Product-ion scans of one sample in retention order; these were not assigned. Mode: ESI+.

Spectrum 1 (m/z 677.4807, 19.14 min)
340.257|20%
339.254|100%
325.271|19%
322.242|7%
321.243|26%
319.226|5%
307.260|4%
303.233|11%
301.214|8%
285.221|4%
139.111|4%

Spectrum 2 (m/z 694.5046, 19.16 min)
341.260|4%
340.257|22%
339.254|100%
325.279|3%
322.245|5%
321.243|21%
303.236|4%

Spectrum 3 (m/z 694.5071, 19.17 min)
351.210|4%
341.258|4%
340.256|26%
339.253|100%
325.275|5%
322.239|5%
321.243|15%
303.233|5%

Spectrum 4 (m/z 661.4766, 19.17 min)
643.488|22%
337.246|17%
326.270|7%
325.270|44%
321.244|19%
320.236|16%
319.225|56%
308.267|20%
307.261|100%
305.242|11%
302.224|20%
301.217|41%
290.253|15%
289.253|20%
277.247|13%
275.232|8%
273.222|13%
271.239|10%
260.265|10%
255.217|9%
237.173|9%
189.162|8%
161.135|20%
159.134|7%
135.119|10%
119.083|11%
95.099|7%
79.050|8%

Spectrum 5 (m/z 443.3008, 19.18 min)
307.264|29%
289.255|50%
271.246|33%
219.176|15%
215.178|27%
201.171|15%
189.163|15%
187.146|16%
175.149|42%
163.148|51%
161.133|23%
151.147|22%
149.134|46%
147.116|31%
137.132|26%
135.117|51%
133.100|25%
123.117|63%
121.102|48%
119.085|20%
109.102|82%
107.085|50%
105.070|22%
95.085|100%
93.067|34%
91.055|26%
83.085|29%
81.069|60%

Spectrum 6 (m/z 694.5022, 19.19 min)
351.210|3%
341.265|3%
340.256|21%
339.251|100%
321.242|19%
303.235|3%

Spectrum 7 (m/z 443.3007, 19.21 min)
307.264|22%
289.254|40%
271.241|66%
215.179|26%
201.161|21%
189.165|40%
177.166|34%
175.147|41%
173.130|18%
163.149|44%
161.134|43%
159.118|19%
149.130|58%
147.115|32%
145.101|20%
137.131|28%
135.118|56%
133.102|35%
123.118|59%
121.101|73%
119.086|28%
109.101|96%
107.087|44%
97.101|26%
95.086|100%
93.070|31%
83.085|22%
81.070|53%

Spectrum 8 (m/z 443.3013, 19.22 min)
307.261|32%
289.252|47%
272.249|17%
271.243|60%
215.182|30%
201.166|32%
189.167|28%
177.162|19%
175.149|28%
163.148|38%
161.133|33%
149.131|47%
147.117|32%
145.104|20%
137.133|28%
135.116|65%
133.101|37%
123.117|72%
121.101|49%
119.085|24%
109.101|96%
107.085|69%
105.069|24%
97.102|18%
95.086|100%
93.072|22%
91.053|17%
81.070|44%

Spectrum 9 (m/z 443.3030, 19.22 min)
307.262|32%
289.253|51%
271.243|53%
215.182|26%
201.161|23%
189.164|33%
187.148|27%
177.162|33%
175.150|35%
163.147|25%
161.132|33%
151.147|23%
149.134|41%
147.118|31%
137.134|19%
135.116|67%
133.102|37%
123.118|61%
121.100|72%
119.085|31%
109.101|100%
107.085|36%
105.069|20%
95.086|94%
93.072|19%
91.055|17%
83.084|26%
81.071|69%

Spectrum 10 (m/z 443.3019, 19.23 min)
307.264|25%
289.249|46%
271.245|52%
215.181|29%
201.164|27%
189.162|23%
187.155|26%
177.167|29%
175.151|25%
173.132|22%
161.131|46%
149.132|48%
147.117|35%
145.101|22%
137.134|27%
135.118|61%
133.101|35%
123.117|62%
121.103|35%
119.089|36%
109.102|75%
107.086|40%
105.070|31%
95.086|100%
93.069|38%
91.054|22%
83.085|27%
81.071|46%

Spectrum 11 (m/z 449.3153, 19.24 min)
321.248|6%
304.233|12%
303.229|42%
291.245|6%
285.227|15%
275.239|7%
267.204|8%
257.221|7%
233.152|7%
205.154|10%
199.141|6%
187.149|6%
173.132|6%
151.122|10%
149.131|7%
147.112|7%
145.093|11%
135.118|11%
125.091|6%
123.132|13%
119.097|5%
112.084|10%
111.080|100%
109.101|7%
107.088|14%
95.088|9%
83.085|15%
81.065|6%

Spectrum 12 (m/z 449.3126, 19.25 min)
321.238|7%
304.240|10%
303.231|34%
285.224|11%
267.213|6%
257.227|4%
207.141|4%
187.145|5%
177.157|5%
175.143|6%
173.128|4%
161.135|4%
159.118|6%
151.110|3%
149.133|11%
147.115|9%
145.101|5%
135.118|7%
125.096|4%
123.116|12%
121.101|7%
112.083|5%
111.081|100%
109.102|6%
107.083|9%
95.086|10%
83.084|9%
81.068|5%

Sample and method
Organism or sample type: Eremophila gilesii
Mass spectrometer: micrOTOF-Q II
Sample: material: leaf extract; setting: eremean; phylogenetic clade: h12
Data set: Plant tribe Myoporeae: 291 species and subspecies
